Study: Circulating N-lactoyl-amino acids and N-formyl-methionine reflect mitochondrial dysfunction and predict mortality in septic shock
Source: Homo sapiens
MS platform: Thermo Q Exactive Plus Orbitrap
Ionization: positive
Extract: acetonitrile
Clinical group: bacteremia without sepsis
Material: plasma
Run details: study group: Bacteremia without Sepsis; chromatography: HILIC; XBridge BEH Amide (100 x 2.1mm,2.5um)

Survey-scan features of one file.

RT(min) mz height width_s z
5.77 128.946 3.0e5 33 -
5.77 586.891 2.4e5 8 -
5.79 575.977 8.5e5 8 2
5.79 937.004 7.8e5 9 -
5.79 616.496 7.6e5 5 -
5.79 336.986 7.6e5 17 -
5.79 433.036 6.8e5 30 -
5.79 500.992 6.7e5 15 -
5.79 505.473 5.9e5 6 -
5.79 105.004 5.8e5 11 -
5.79 776.990 5.8e5 10 -
5.79 84.556 5.0e5 11 -
5.79 78.106 4.5e5 7 -
5.79 587.957 4.5e5 10 -
5.79 722.942 4.3e5 8 -
5.79 104.978 4.3e5 30 -
5.79 186.909 4.1e5 11 -
5.79 858.993 4.1e5 7 -
5.79 710.961 3.9e5 8 -
5.79 532.980 3.9e5 7 -
5.79 751.482 3.1e5 6 -
5.79 430.103 3.1e5 9 -
5.79 664.998 3.0e5 17 -
5.79 763.943 2.9e5 7 -
5.81 350.984 1.0e6 16 -
5.81 75.444 9.1e5 6 -
5.81 105.028 8.5e5 11 -
5.81 172.980 7.3e5 32 -
5.81 269.145 7.0e5 10 -
5.81 669.960 7.0e5 7 -
5.81 104.980 6.4e5 15 -
5.81 739.982 5.3e5 7 -
5.81 628.959 4.9e5 8 -
5.81 187.081 4.7e5 11 -
5.81 978.003 4.2e5 13 -
5.81 744.978 4.1e5 22 -
5.81 792.964 3.9e5 7 -
5.81 186.966 3.0e5 31 -
5.83 802.019 1.1e6 8 -
5.83 773.499 7.6e5 8 2
5.83 268.851 5.8e5 14 -
5.83 622.976 5.7e5 7 -
5.83 802.519 4.7e5 7 -
5.83 505.954 4.0e5 8 -
5.83 244.954 3.5e5 31 -
5.83 937.505 3.4e5 11 -
5.83 640.939 2.3e5 8 -
5.85 744.477 1.2e6 15 -
5.85 638.012 1.2e6 9 2
5.85 907.983 1.0e6 9 1
5.85 855.001 1.0e6 9 2
5.85 896.002 8.3e5 8 2
5.85 418.989 7.9e5 20 -
5.85 949.987 7.1e5 16 -
5.85 527.991 6.7e5 14 -
5.85 432.974 6.4e5 16 -
5.85 867.482 6.4e5 10 -
5.85 679.515 6.2e5 9 -
5.85 884.020 6.0e5 11 2
5.85 78.107 5.7e5 7 -
5.85 616.977 5.6e5 10 -
5.85 761.518 4.9e5 9 -
5.85 582.995 4.0e5 20 -
5.85 704.980 3.7e5 7 -
5.85 597.512 3.5e5 7 -
5.85 87.218 3.4e5 15 -
5.85 93.667 3.0e5 15 -
5.85 87.749 2.6e5 30 -
5.85 745.623 2.6e5 21 -
5.85 845.947 2.6e5 10 -
5.85 623.954 2.1e5 8 -
5.87 229.155 1.2e6 5 -
5.87 251.137 4.7e5 7 -
5.87 269.027 4.2e5 21 -
5.87 838.962 2.6e5 7 -
5.87 252.993 2.3e5 5 -
5.91 789.022 1.2e6 5 -
5.91 605.100 1.2e6 5 -
5.91 652.015 1.1e6 5 -
5.91 359.091 1.1e6 5 -
5.91 207.014 1.1e6 7 -
5.91 622.995 1.0e6 5 -
5.91 687.103 1.0e6 3 -
5.91 377.028 9.6e5 5 -
5.91 847.064 9.4e5 5 -
5.91 871.026 8.4e5 5 -
5.91 540.992 8.3e5 6 -
5.91 488.009 8.3e5 5 -
5.91 253.015 8.1e5 5 -
5.91 459.031 8.1e5 6 -
5.91 603.035 7.2e5 5 -
5.91 663.996 7.0e5 6 -
5.91 693.016 6.9e5 5 -
5.91 90.977 6.9e5 34 -
5.91 511.970 6.9e5 6 -
5.91 745.999 6.8e5 5 -
5.91 499.989 6.4e5 8 -
5.91 757.980 5.7e5 5 -
5.91 734.018 5.6e5 5 -
5.91 541.033 5.6e5 5 -
5.91 371.020 5.3e5 6 -
5.91 634.975 5.2e5 7 -
5.91 593.973 4.9e5 9 -
5.91 552.972 4.5e5 7 -
5.91 716.978 4.4e5 6 -
5.91 272.006 4.2e5 16 -
5.91 675.976 4.1e5 8 -
5.91 101.071 4.1e5 5 -
5.91 786.995 3.4e5 5 -
5.91 318.987 3.2e5 5 -
5.91 839.982 2.6e5 5 -
5.91 354.009 2.6e5 30 -
5.93 869.000 5.4e5 6 -
5.93 730.980 3.7e5 5 -
5.93 798.979 3.1e5 5 -
5.95 282.043 7.4e5 10 -
5.95 128.948 7.2e5 16 -
5.95 364.047 7.0e5 9 -
5.95 104.957 6.9e5 17 -
5.95 446.049 3.9e5 6 -
5.95 186.911 3.5e5 10 -
5.95 528.053 3.1e5 10 -
5.96 727.044 3.5e5 5 -
5.96 110.071 2.8e5 7 -
5.96 212.972 2.7e5 29 -
5.96 269.044 2.2e5 13 -
5.96 610.056 2.1e5 11 -
5.96 135.003 1.6e5 21 -
5.98 399.033 1.1e6 6 -
5.98 481.036 1.0e6 6 -
5.98 396.023 9.8e5 5 -
5.98 87.977 9.3e5 34 -
5.98 340.991 8.8e5 6 -
5.98 478.026 8.0e5 5 -
5.98 257.009 7.5e5 6 -
5.98 563.038 7.5e5 6 -
5.98 337.981 7.5e5 6 -
5.98 560.029 6.7e5 5 -
5.98 422.994 6.7e5 3 -
5.98 253.999 5.6e5 7 -
5.98 645.042 4.7e5 7 -
5.98 587.001 4.5e5 5 -
5.98 419.984 4.5e5 7 -
5.98 642.032 3.8e5 6 -
5.98 504.997 3.8e5 6 -
5.98 583.991 3.5e5 6 -
5.98 350.972 3.0e5 8 -
5.98 187.013 2.9e5 25 -
5.98 520.479 2.8e5 7 -
5.98 501.988 2.4e5 6 -
5.98 633.006 2.3e5 5 -
5.98 80.948 2.2e5 9 -
5.98 669.004 2.1e5 5 -
6.00 155.043 9.6e5 7 -
6.00 259.028 7.9e5 7 -
6.00 133.061 7.8e5 7 -
6.00 423.033 4.2e5 6 -
6.00 587.040 3.3e5 5 -
6.00 106.972 3.1e5 36 -
6.00 505.036 2.4e5 5 -
6.00 920.966 2.0e5 8 -
6.02 362.095 8.7e5 6 -
6.02 341.031 6.8e5 7 -
6.02 313.143 1.8e5 9 -
6.04 239.064 1.1e6 5 -
6.04 105.029 8.1e5 9 -
6.04 105.004 5.4e5 29 -
6.04 105.581 4.9e5 17 -
6.04 266.607 4.8e5 22 -
6.04 271.423 4.6e5 16 -
6.04 104.408 4.5e5 18 -
6.04 482.906 3.7e5 16 -
6.04 188.398 3.0e5 10 -
6.04 185.608 2.7e5 21 -
6.06 217.082 1.2e6 5 -
6.06 684.925 3.8e5 20 -
6.06 169.980 2.6e5 26 -
6.06 510.951 2.5e5 23 -
6.06 792.399 2.0e5 9 -
6.08 171.149 2.1e5 10 -
6.10 148.060 1.2e6 5 -
6.10 832.900 1.1e6 20 -
6.10 466.076 1.0e6 6 -
6.10 296.009 9.3e5 5 -
6.10 697.915 8.9e5 16 2
6.10 228.992 7.6e5 31 -
6.10 378.062 5.6e5 7 -
6.10 709.895 5.2e5 13 -
6.10 984.926 4.7e5 9 -
6.10 333.956 4.3e5 25 -
6.10 873.901 4.1e5 10 2
6.12 159.076 1.2e6 6 -
6.12 128.959 1.1e6 34 -
6.12 492.907 1.0e6 16 -
6.12 548.079 1.0e6 5 -
6.12 533.909 1.0e6 17 -
6.12 750.897 9.6e5 21 -
6.12 738.917 9.3e5 18 -
6.12 586.891 8.8e5 13 -
6.12 630.082 6.3e5 6 -
